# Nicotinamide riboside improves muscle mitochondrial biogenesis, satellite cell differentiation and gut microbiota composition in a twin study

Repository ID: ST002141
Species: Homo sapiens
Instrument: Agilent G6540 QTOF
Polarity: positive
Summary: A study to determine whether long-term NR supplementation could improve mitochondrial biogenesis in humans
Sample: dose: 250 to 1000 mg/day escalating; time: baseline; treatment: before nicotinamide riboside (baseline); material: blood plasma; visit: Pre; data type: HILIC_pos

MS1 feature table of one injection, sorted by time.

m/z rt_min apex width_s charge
152.947 8.24 6.5e2 13 -
112.040 8.24 6.1e2 16 -
195.186 8.24 5.5e2 17 -
538.537 8.24 4.5e2 13 -
453.396 8.24 3.8e2 9 -
664.457 8.25 7.3e2 6 -
211.002 8.25 5.1e2 10 -
157.133 8.26 5.4e2 18 -
380.338 8.27 8.2e2 6 1
584.474 8.27 5.2e2 16 -
123.055 8.27 5.1e2 9 -
90.935 8.27 4.3e2 9 -
708.504 8.28 4.3e2 9 -
571.458 8.29 3.9e2 12 -
384.403 8.30 4.9e2 9 -
312.361 8.30 4.0e2 9 -
193.974 8.31 8.9e2 19 -
199.133 8.31 6.1e2 18 -
235.000 8.32 1.4e3 32 -
177.957 8.32 7.5e2 13 -
136.930 8.33 6.1e2 6 -
239.148 8.33 4.3e2 6 -
119.089 8.34 1.3e3 5 -
168.125 8.34 5.9e2 7 -
147.055 8.34 4.4e2 12 -
312.366 8.34 4.3e2 4 -
427.886 8.34 4.2e2 6 -
322.286 8.35 4.2e2 7 -
137.070 8.36 5.6e2 7 -
312.325 8.36 4.7e2 9 -
193.142 8.37 8.7e2 7 -
336.323 8.37 6.6e2 8 -
145.076 8.37 4.4e2 9 -
109.076 8.38 1.0e3 7 -
181.169 8.38 4.4e2 13 -
503.954 8.40 7.8e2 2 -
708.509 8.40 7.7e2 17 -
244.191 8.40 6.9e2 20 -
378.979 8.41 1.3e3 4 -
462.935 8.41 4.6e2 2 -
675.678 8.42 4.7e2 3 -
203.064 8.43 5.4e2 15 -
308.295 8.43 4.3e2 8 -
369.383 8.43 4.2e2 18 -
151.035 8.43 4.1e2 15 -
111.055 8.44 5.4e2 19 -
614.483 8.45 6.5e2 23 -
243.287 8.45 4.6e2 57 -
165.112 8.47 6.5e2 18 -
537.534 8.49 7.0e2 10 -
279.159 8.49 6.2e2 10 -
271.915 8.49 4.2e2 16 -
210.158 8.50 4.8e2 4 -
483.408 8.53 7.2e2 4 -
145.076 8.53 5.3e2 6 -
226.183 8.53 4.0e2 6 -
195.149 8.53 3.8e2 5 -
308.292 8.53 3.8e2 9 -
237.233 8.54 6.2e2 14 -
322.288 8.54 5.8e2 8 -
242.219 8.54 4.4e2 7 -
428.340 8.54 4.3e2 15 -
372.348 8.54 4.1e2 8 -
103.050 8.55 5.1e2 10 -
336.322 8.56 7.2e2 7 -
537.535 8.56 6.9e2 23 1
142.097 8.56 6.3e2 49 -
112.039 8.56 5.1e2 8 -
172.956 8.57 3.8e2 4 -
168.123 8.58 6.5e2 15 -
584.472 8.58 4.2e2 14 -
244.194 8.59 5.5e2 9 -
429.404 8.59 4.5e2 4 -
340.351 8.59 3.9e2 24 -
276.196 8.60 8.4e2 11 -
419.312 8.60 4.0e2 6 -
212.143 8.62 6.5e2 12 -
255.943 8.62 6.3e2 6 -
316.322 8.64 4.9e2 10 -
90.935 8.64 4.4e2 7 -
384.347 8.65 8.3e2 34 -
111.091 8.65 5.2e2 7 -
312.362 8.65 4.6e2 10 -
145.076 8.65 4.0e2 6 -
276.194 8.67 7.2e2 6 -
600.468 8.67 4.1e2 20 -
244.190 8.70 8.8e2 6 -
384.346 8.71 7.8e2 10 -
199.128 8.72 7.5e2 15 -
177.958 8.72 6.7e2 24 -
380.337 8.72 6.4e2 15 -
152.947 8.73 5.3e2 22 -
384.404 8.74 5.4e2 13 -
251.182 8.74 3.8e2 3 -
104.070 8.75 8.2e2 9 -
225.131 8.75 7.7e2 9 -
428.334 8.75 4.0e2 8 -
658.507 8.75 3.9e2 17 -
452.395 8.76 9.3e2 9 -
145.984 8.76 4.7e2 10 -
226.156 8.77 5.0e2 9 -
364.339 8.77 4.5e2 13 -
151.036 8.77 4.0e2 6 -
112.039 8.79 5.7e2 9 -
195.186 8.79 5.6e2 15 -
214.253 8.79 4.8e2 10 -
212.144 8.80 6.1e2 13 -
203.064 8.80 5.1e2 31 -
84.959 8.80 5.0e2 4 -
322.285 8.80 4.4e2 7 -
165.112 8.80 4.4e2 3 -
90.934 8.80 3.9e2 2 -
325.201 8.81 4.6e2 12 -
409.369 8.81 4.3e2 6 -
193.929 8.81 4.1e2 7 -
227.172 8.82 6.8e2 5 -
272.231 8.84 4.1e2 3 -
105.954 8.85 1.1e3 26 -
358.367 8.85 4.9e2 7 -
123.055 8.86 5.1e2 23 -
413.265 8.86 5.0e2 10 -
308.296 8.86 4.7e2 11 -
279.160 8.87 5.5e2 23 -
380.334 8.88 6.5e2 12 1
111.055 8.88 5.5e2 18 -
136.931 8.88 4.3e2 20 -
438.379 8.89 1.2e3 32 -
395.356 8.89 4.5e2 26 -
276.196 8.91 1.1e3 4 -
208.133 8.91 8.4e2 30 -
137.070 8.91 6.9e2 6 -
408.365 8.91 6.4e2 9 -
199.133 8.91 4.8e2 5 -
336.323 8.92 8.0e2 28 -
165.111 8.92 6.4e2 2 -
166.121 8.92 4.0e2 9 -
211.002 8.92 3.8e2 29 -
393.291 8.93 4.3e2 7 -
244.191 8.94 8.5e2 21 -
675.675 8.94 6.8e2 6 -
322.282 8.94 4.0e2 8 -
229.198 8.96 6.9e2 16 -
469.393 8.96 4.1e2 4 -
384.347 8.97 8.5e2 7 -
408.369 8.98 7.2e2 10 -
199.130 8.98 6.7e2 4 -
322.288 8.98 3.8e2 6 -
172.955 8.99 4.1e2 19 -
227.172 9.00 7.1e2 10 -
214.917 9.00 4.3e2 6 -
226.180 9.00 4.3e2 6 -
358.367 9.01 5.1e2 12 -
212.141 9.01 4.9e2 7 -
312.361 9.01 4.2e2 14 -
340.352 9.02 5.2e2 11 -
145.985 9.02 4.8e2 14 -
166.124 9.02 4.6e2 6 -
139.050 9.02 4.1e2 14 -
413.270 9.02 4.1e2 9 -
195.149 9.02 3.9e2 8 -
437.345 9.03 8.7e2 31 -
272.234 9.03 7.1e2 17 -
251.185 9.04 4.3e2 17 -
143.118 9.05 8.1e2 3 -
273.254 9.05 5.2e2 4 -
428.338 9.05 4.5e2 17 -
152.947 9.06 4.9e2 13 -
322.284 9.07 4.2e2 13 -
157.170 9.08 6.5e2 4 -
408.364 9.08 5.2e2 4 -
364.343 9.08 5.1e2 12 -
924.023 9.08 4.1e2 9 -
199.133 9.09 6.3e2 6 -
571.459 9.09 4.0e2 4 -
182.985 9.10 1.1e3 39 -
112.039 9.10 7.3e2 8 -
136.931 9.10 5.9e2 10 -
124.039 9.10 5.0e2 14 -
394.354 9.11 9.0e2 5 -
452.393 9.11 6.0e2 6 -
279.159 9.11 5.4e2 9 -
235.092 9.11 5.0e2 15 -
570.457 9.12 8.1e2 5 -
424.362 9.12 7.2e2 17 -
223.217 9.12 4.8e2 5 -
90.935 9.12 4.3e2 6 -
84.959 9.13 6.0e2 10 -
214.252 9.13 4.3e2 14 -
413.264 9.13 3.9e2 7 -
308.292 9.14 4.1e2 9 -
408.367 9.15 7.1e2 46 -
165.112 9.15 6.6e2 7 -
325.201 9.15 4.5e2 16 -
199.131 9.16 5.8e2 13 -
239.149 9.17 4.6e2 15 -
227.175 9.18 6.6e2 9 -
103.050 9.18 5.5e2 26 -
193.974 9.18 5.0e2 10 -
537.535 9.19 8.3e2 22 -
340.351 9.19 4.0e2 9 -
366.372 9.19 3.9e2 4 -
157.170 9.19 3.9e2 6 -
222.113 9.20 1.2e3 14 -
199.179 9.20 4.2e2 4 -
137.070 9.20 3.9e2 5 -
109.076 9.22 1.2e3 6 -
195.188 9.22 5.1e2 7 -
225.131 9.23 6.9e2 16 -
614.482 9.23 5.9e2 11 -
193.139 9.23 5.7e2 5 -
273.254 9.24 4.3e2 9 -
419.315 9.24 3.8e2 6 -
527.435 9.25 4.3e2 32 -
125.107 9.26 2.0e3 9 -
372.346 9.26 4.0e2 10 -
452.396 9.27 5.8e2 6 -
279.162 9.27 5.3e2 6 -
226.177 9.27 3.7e2 5 -
429.406 9.28 4.3e2 9 -
199.143 9.28 4.3e2 6 -
350.326 9.29 8.8e2 15 -
322.285 9.29 4.6e2 15 -
139.050 9.29 4.1e2 6 -
212.147 9.30 4.2e2 2 -
394.164 9.31 1.0e3 71 -
210.158 9.33 4.2e2 4 -
273.251 9.33 3.9e2 4 -
129.101 9.34 6.3e2 15 -
170.127 9.34 4.4e2 3 -
147.055 9.34 4.0e2 4 -
408.372 9.35 5.7e2 4 -
212.142 9.35 4.0e2 4 -
225.132 9.37 6.4e2 7 -
340.348 9.37 4.5e2 20 -
358.365 9.37 3.7e2 6 -
398.372 9.38 4.6e2 7 -
437.343 9.39 7.1e2 3 -
364.338 9.39 4.5e2 7 -
483.407 9.39 4.4e2 12 -
452.397 9.40 5.2e2 4 -
452.393 9.41 6.3e2 21 -
150.112 9.41 3.7e2 18 -
468.389 9.42 8.9e2 6 -
237.233 9.42 6.1e2 16 -
111.056 9.43 5.2e2 5 -
369.384 9.44 4.9e2 20 -
123.085 9.45 9.0e2 7 -
195.185 9.45 4.6e2 8 -
266.221 9.45 3.9e2 7 -
395.356 9.46 4.4e2 16 -
229.198 9.47 5.1e2 18 -
393.292 9.47 4.3e2 10 -
496.420 9.48 6.1e2 24 -
439.380 9.48 4.9e2 11 -
90.935 9.48 4.6e2 20 -
271.918 9.48 4.3e2 4 -
195.187 9.48 4.0e2 7 -
429.399 9.48 3.9e2 12 -
193.931 9.50 6.9e2 6 -
235.093 9.50 6.4e2 4 -
165.112 9.50 5.6e2 20 -
428.339 9.50 5.2e2 22 -
226.180 9.50 4.7e2 4 -
157.169 9.50 3.7e2 11 -
227.172 9.51 4.4e2 6 -
146.062 9.51 4.3e2 4 -
166.123 9.51 3.8e2 3 -
614.483 9.52 6.0e2 18 -
325.204 9.52 5.3e2 10 -
239.149 9.53 5.3e2 6 -
468.385 9.53 5.0e2 5 -
279.160 9.54 5.9e2 26 -
322.288 9.54 4.3e2 6 -
181.170 9.55 3.8e2 12 -
199.129 9.56 6.8e2 4 -
380.335 9.57 4.5e2 9 -
354.337 9.57 3.8e2 10 -
112.039 9.58 6.5e2 17 -
84.959 9.58 5.2e2 11 -
243.287 9.58 4.7e2 15 -
199.132 9.59 8.0e2 3 -
225.131 9.59 6.0e2 8 -
122.054 9.60 1.1e3 7 -
336.325 9.60 6.4e2 35 -
139.123 9.61 9.0e2 20 -
384.405 9.61 6.0e2 8 -
244.192 9.62 9.4e2 28 -
165.113 9.62 5.5e2 5 -
193.974 9.62 4.3e2 11 -
565.565 9.62 4.1e2 48 -
664.454 9.63 7.1e2 6 -
142.096 9.63 6.1e2 6 -
284.295 9.63 5.8e2 25 -
540.447 9.63 4.6e2 17 -
438.378 9.64 9.8e2 29 -
428.336 9.64 5.9e2 14 -
229.199 9.64 4.7e2 10 -
225.129 9.64 4.0e2 4 -
137.071 9.66 6.2e2 13 -
227.176 9.66 5.5e2 8 -
336.319 9.66 4.5e2 5 -
111.055 9.67 6.4e2 5 -
239.081 9.67 5.7e2 27 -
350.323 9.68 7.7e2 4 -
235.092 9.68 3.8e2 5 -
600.466 9.68 3.8e2 15 -
103.050 9.69 5.7e2 4 -
408.370 9.69 4.5e2 4 -
275.933 9.69 4.2e2 5 -
143.117 9.70 6.8e2 9 -
225.132 9.70 5.3e2 21 -
203.064 9.70 5.2e2 40 -
196.124 9.70 4.3e2 5 -
413.267 9.70 4.2e2 11 -
350.328 9.71 5.1e2 4 -
139.049 9.71 5.0e2 7 -
395.168 9.71 4.9e2 4 -
141.959 9.72 1.0e3 4 -
708.510 9.72 5.3e2 7 -
316.320 9.72 4.7e2 12 -
178.123 9.74 5.3e2 6 -
181.169 9.74 4.3e2 6 -
168.123 9.75 8.1e2 14 -
393.294 9.77 5.5e2 3 -
291.908 9.77 4.2e2 5 -
256.174 9.78 5.3e2 4 -
340.350 9.78 4.0e2 7 -
214.253 9.80 4.4e2 13 -
273.255 9.80 4.2e2 7 -
496.422 9.82 4.7e2 14 -
193.974 9.82 4.1e2 5 -
271.915 9.83 3.8e2 4 -
234.957 9.85 4.5e2 4 -
284.294 9.86 5.9e2 6 -
239.149 9.86 5.4e2 17 -
243.288 9.87 5.5e2 12 -
384.402 9.89 7.7e2 33 -
358.370 9.89 4.5e2 6 -
114.066 9.89 3.8e2 10 -
394.164 9.91 1.3e3 5 -
123.087 9.91 5.8e2 9 -
316.320 9.91 4.6e2 17 -
291.907 9.91 4.1e2 19 -
384.347 9.92 8.4e2 19 -
556.447 9.92 4.3e2 5 -
556.440 9.93 5.7e2 18 -
226.180 9.94 4.8e2 10 -
165.111 9.95 7.0e2 24 -
193.929 9.95 5.3e2 12 -
226.159 9.95 4.9e2 15 -
234.957 9.95 4.5e2 9 -
172.956 9.96 6.1e2 8 -
428.337 9.96 5.8e2 12 -
196.151 9.96 5.1e2 7 -
309.228 9.96 5.0e2 6 -
227.171 9.96 4.9e2 4 -
182.137 9.96 3.7e2 8 -
146.081 9.97 3.9e2 9 -
227.176 9.98 1.1e3 6 -
114.090 9.99 4.2e2 7 -
289.291 9.99 3.7e2 5 -
229.199 10.00 4.6e2 10 -
452.395 10.00 4.2e2 20 -
340.349 10.01 4.7e2 10 -
708.507 10.01 4.7e2 10 -
214.252 10.01 4.2e2 9 -
438.376 10.02 8.5e2 22 -
111.055 10.02 4.9e2 20 -
276.197 10.03 1.1e3 6 -
149.023 10.04 1.0e3 9 -
279.161 10.04 5.5e2 12 -
103.050 10.06 7.8e2 7 -
139.049 10.06 7.2e2 6 -
123.085 10.06 4.8e2 17 -
235.000 10.07 4.4e2 20 -
90.935 10.07 4.2e2 16 -
229.197 10.09 5.3e2 4 -
322.285 10.09 5.0e2 21 -
364.342 10.09 4.2e2 9 -
208.133 10.10 8.0e2 6 -
104.071 10.10 7.5e2 3 -
316.321 10.10 4.2e2 18 -
225.131 10.11 8.2e2 13 -
195.185 10.11 6.5e2 9 -
145.985 10.11 5.0e2 13 -
266.223 10.11 3.9e2 20 -
199.137 10.12 5.1e2 7 -
146.080 10.13 5.5e2 7 -
281.195 10.14 6.3e2 9 -
369.383 10.14 4.8e2 10 -
273.255 10.14 3.9e2 6 -
540.448 10.14 3.8e2 11 -
350.324 10.15 7.4e2 9 -
239.150 10.15 6.5e2 11 -
139.123 10.16 8.7e2 24 -
239.147 10.16 5.8e2 6 -
212.149 10.17 7.5e2 9 -
157.170 10.18 4.7e2 6 -
114.091 10.19 4.7e2 5 -
64.016 10.20 6.7e2 4 -
